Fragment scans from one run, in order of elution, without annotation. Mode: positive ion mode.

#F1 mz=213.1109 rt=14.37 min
213.111 | 999
185.057 | 44
170.193 | 163
156.137 | 42
155.112 | 50
153.137 | 67
131.091 | 28
130.087 | 638
88.041 | 38
83.078 | 34
81.070 | 61

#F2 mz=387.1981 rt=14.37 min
387.199 | 999
385.258 | 305
384.991 | 29
368.262 | 24
350.978 | 20
348.949 | 50
341.195 | 69
330.198 | 25
285.255 | 28
284.166 | 29
283.155 | 18
283.130 | 17
270.952 | 27
252.969 | 22
249.243 | 27
241.106 | 17
231.015 | 33
216.925 | 41
198.090 | 37
154.990 | 37
80.948 | 42

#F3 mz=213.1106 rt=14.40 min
213.113 | 568
171.090 | 46
170.188 | 81
161.993 | 56
156.102 | 56
145.042 | 63
131.088 | 65
130.088 | 999
130.049 | 63
106.064 | 42

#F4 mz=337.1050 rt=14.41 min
337.104 | 999
335.214 | 116
335.168 | 68
320.251 | 100
320.164 | 71
319.206 | 68
318.128 | 61
317.215 | 39
303.080 | 52
296.978 | 58
282.217 | 126
275.207 | 71
269.883 | 78
226.951 | 91
209.024 | 61
201.024 | 45
192.096 | 68
137.138 | 81
135.008 | 91
80.948 | 116

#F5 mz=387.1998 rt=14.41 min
387.201 | 999
385.262 | 576
385.133 | 48
368.995 | 33
341.194 | 185
339.880 | 32
339.346 | 40
325.254 | 25
321.149 | 29
321.003 | 29
317.920 | 27
315.196 | 21
300.066 | 32
297.299 | 33
285.115 | 38
267.104 | 37
232.970 | 38
229.088 | 46
220.012 | 29
218.898 | 21
216.923 | 124
193.051 | 41
184.886 | 38
178.126 | 37
161.021 | 38
95.016 | 27
90.979 | 75
80.944 | 54

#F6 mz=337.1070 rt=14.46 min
337.109 | 999
335.313 | 54
335.223 | 259
335.126 | 41
335.082 | 79
313.980 | 49
309.088 | 49
289.147 | 49
279.160 | 49
263.159 | 64
252.916 | 69
222.970 | 59
181.089 | 64
158.961 | 56
151.090 | 85
136.038 | 59
125.013 | 77
123.043 | 41

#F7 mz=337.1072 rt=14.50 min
337.104 | 999
335.224 | 193
335.167 | 60
334.979 | 24
321.312 | 32
319.242 | 52
301.963 | 38
301.001 | 68
297.824 | 30
296.323 | 32
295.013 | 56
291.211 | 32
269.003 | 42
217.098 | 48
212.992 | 42
206.159 | 52
197.045 | 38
170.149 | 42
132.988 | 44
110.032 | 32
109.963 | 28
107.045 | 44

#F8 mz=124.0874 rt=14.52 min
124.087 | 999
83.064 | 5

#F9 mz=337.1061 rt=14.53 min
337.107 | 999
335.222 | 204
335.140 | 96
297.332 | 51
295.255 | 69
295.000 | 45
294.934 | 35
271.113 | 61
270.986 | 57
268.962 | 47
254.136 | 47
226.950 | 94
220.103 | 53
207.043 | 74
202.998 | 41
179.065 | 49
158.962 | 35
100.115 | 84
91.054 | 53
85.099 | 37
82.944 | 88

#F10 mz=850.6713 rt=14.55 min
850.674 | 999
848.282 | 13
848.096 | 20
847.937 | 28
847.594 | 26
814.548 | 34
809.012 | 14
807.998 | 163
805.529 | 40
795.478 | 14
792.198 | 17
778.546 | 15
767.601 | 62
766.568 | 20
693.510 | 23
675.997 | 14
649.514 | 14
595.473 | 19
545.814 | 16
513.333 | 19
484.364 | 15
422.885 | 13
412.857 | 14
401.155 | 13
354.248 | 21
299.925 | 15
264.278 | 13
131.956 | 14

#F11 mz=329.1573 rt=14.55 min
329.161 | 999
327.374 | 77
327.224 | 101
327.147 | 64
325.101 | 60
286.893 | 105
286.318 | 89
284.160 | 97
283.158 | 81
280.911 | 68
270.979 | 97
173.079 | 109
160.036 | 52
159.972 | 105
158.967 | 234
134.999 | 105
133.071 | 85
113.124 | 93
91.978 | 105
90.980 | 149
87.045 | 105

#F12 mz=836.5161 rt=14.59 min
836.515 | 999
834.601 | 34
834.475 | 20
833.585 | 85
832.589 | 54
807.986 | 31
702.869 | 25
568.516 | 18
552.249 | 67
509.190 | 42
508.282 | 29
487.218 | 117
478.335 | 21
465.235 | 34
444.260 | 26
443.268 | 18
373.213 | 39
365.111 | 19
226.953 | 95
226.025 | 28
186.077 | 24
185.992 | 55
185.080 | 82
184.075 | 445
179.094 | 17
167.981 | 92
152.162 | 18
142.940 | 18

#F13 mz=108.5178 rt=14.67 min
107.012 | 136
106.014 | 186
105.010 | 62
104.019 | 54
100.007 | 43
98.013 | 999
97.990 | 43
97.950 | 74
97.009 | 273
96.010 | 411
95.013 | 97
87.004 | 114
86.008 | 101
85.006 | 60
84.002 | 54

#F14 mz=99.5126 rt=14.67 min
98.007 | 143
97.010 | 999
96.009 | 146
92.948 | 51
89.002 | 88
88.005 | 319
87.004 | 132
79.000 | 24

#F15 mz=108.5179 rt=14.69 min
106.016 | 85
105.015 | 104
104.021 | 43
100.014 | 89
98.014 | 801
97.992 | 33
97.939 | 33
97.010 | 273
96.009 | 999
95.012 | 235
91.957 | 41
90.949 | 33
88.951 | 35
87.004 | 975
86.007 | 229
82.997 | 43

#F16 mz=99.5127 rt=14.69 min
98.007 | 98
97.010 | 999
96.009 | 351
90.947 | 38
89.002 | 42
88.004 | 242
87.004 | 569
79.000 | 23
74.937 | 21

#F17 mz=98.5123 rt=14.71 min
97.010 | 324
96.010 | 999
95.013 | 74
88.024 | 30
88.005 | 112
87.004 | 677
86.009 | 55
79.017 | 22
78.000 | 42

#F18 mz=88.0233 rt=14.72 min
88.023 | 136
86.006 | 999
78.002 | 169

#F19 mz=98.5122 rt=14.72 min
97.008 | 230
96.010 | 999
95.987 | 21
95.011 | 28
90.947 | 58
88.024 | 31
88.004 | 52
87.005 | 686
86.006 | 42
77.999 | 42

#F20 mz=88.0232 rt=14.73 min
86.007 | 999
85.989 | 128
77.998 | 261
77.006 | 246

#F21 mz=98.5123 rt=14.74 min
97.009 | 135
96.009 | 999
95.012 | 102
90.948 | 27
88.023 | 37
88.001 | 27
87.004 | 893
86.004 | 35
78.002 | 22

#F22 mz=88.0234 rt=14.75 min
86.008 | 999
80.995 | 138
77.000 | 69

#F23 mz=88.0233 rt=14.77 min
86.006 | 999
81.937 | 92
77.999 | 279

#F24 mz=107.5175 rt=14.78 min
105.015 | 327
104.024 | 152
99.094 | 99
98.012 | 164
96.009 | 146
95.013 | 999
93.020 | 181
88.951 | 111
86.008 | 199
85.006 | 158
80.051 | 181
80.011 | 88
77.001 | 111

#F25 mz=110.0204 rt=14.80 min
110.020 | 33
108.020 | 44
107.021 | 27
105.015 | 102
99.946 | 23
99.013 | 349
98.014 | 119
97.011 | 59
96.009 | 779
95.012 | 62
87.004 | 999
86.007 | 42
77.999 | 50

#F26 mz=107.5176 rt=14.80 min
104.018 | 265
103.020 | 139
102.026 | 103
100.997 | 96
97.952 | 66
96.009 | 298
95.011 | 989
88.951 | 126
87.004 | 63
86.006 | 999
83.952 | 76

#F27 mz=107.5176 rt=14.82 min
105.011 | 233
104.038 | 198
100.944 | 164
99.013 | 215
98.012 | 327
97.952 | 190
96.010 | 500
95.010 | 620
94.132 | 190
93.019 | 792
89.937 | 224
88.954 | 198
87.004 | 879
86.005 | 999

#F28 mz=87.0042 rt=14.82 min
87.006 | 999
84.014 | 29
77.999 | 87

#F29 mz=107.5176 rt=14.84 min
104.017 | 169
98.014 | 111
97.957 | 100
95.944 | 116
95.012 | 693
93.022 | 164
90.948 | 132
90.006 | 217
88.954 | 122
87.003 | 360
86.006 | 999

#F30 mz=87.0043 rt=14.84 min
87.004 | 999
78.000 | 137
77.002 | 142

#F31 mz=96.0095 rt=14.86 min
96.010 | 999
94.013 | 252
93.021 | 153
90.949 | 99
87.003 | 301
86.119 | 120
86.008 | 128
85.009 | 268
83.034 | 54
79.018 | 120

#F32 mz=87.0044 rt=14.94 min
87.004 | 999
84.962 | 39
82.994 | 54
79.021 | 62
74.934 | 78

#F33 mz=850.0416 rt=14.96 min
850.047 | 941
809.957 | 35
808.997 | 107
808.001 | 999
807.929 | 61
807.891 | 39
699.305 | 41
675.982 | 210
655.965 | 36
563.969 | 112
544.960 | 36
543.961 | 79
523.960 | 60
480.012 | 51
471.951 | 36
452.937 | 70
451.963 | 49
409.944 | 42
380.988 | 40
372.001 | 33
368.994 | 33
348.979 | 46
324.927 | 49
319.931 | 60
256.968 | 61
247.933 | 39
245.932 | 32
236.958 | 118

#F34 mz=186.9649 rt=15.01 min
183.952 | 84
182.958 | 100
181.951 | 999
179.954 | 182
163.940 | 401
161.970 | 105
161.943 | 74
159.972 | 149
153.958 | 84
146.963 | 122
146.920 | 79
145.932 | 107
136.955 | 266
135.946 | 120
128.952 | 65
125.959 | 79
123.945 | 68
119.948 | 190
118.942 | 339
117.980 | 149
116.973 | 65
115.962 | 67
115.941 | 85
114.974 | 92
113.963 | 162
105.934 | 155
97.970 | 77
90.949 | 144

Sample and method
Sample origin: Mus musculus
Acquired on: Bruker impact HD (Q-TOF)
Preparation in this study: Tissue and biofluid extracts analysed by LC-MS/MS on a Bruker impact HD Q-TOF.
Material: maternal brain
Treatment: saline (vehicle control)
Time: embryonic day 17.5
Project: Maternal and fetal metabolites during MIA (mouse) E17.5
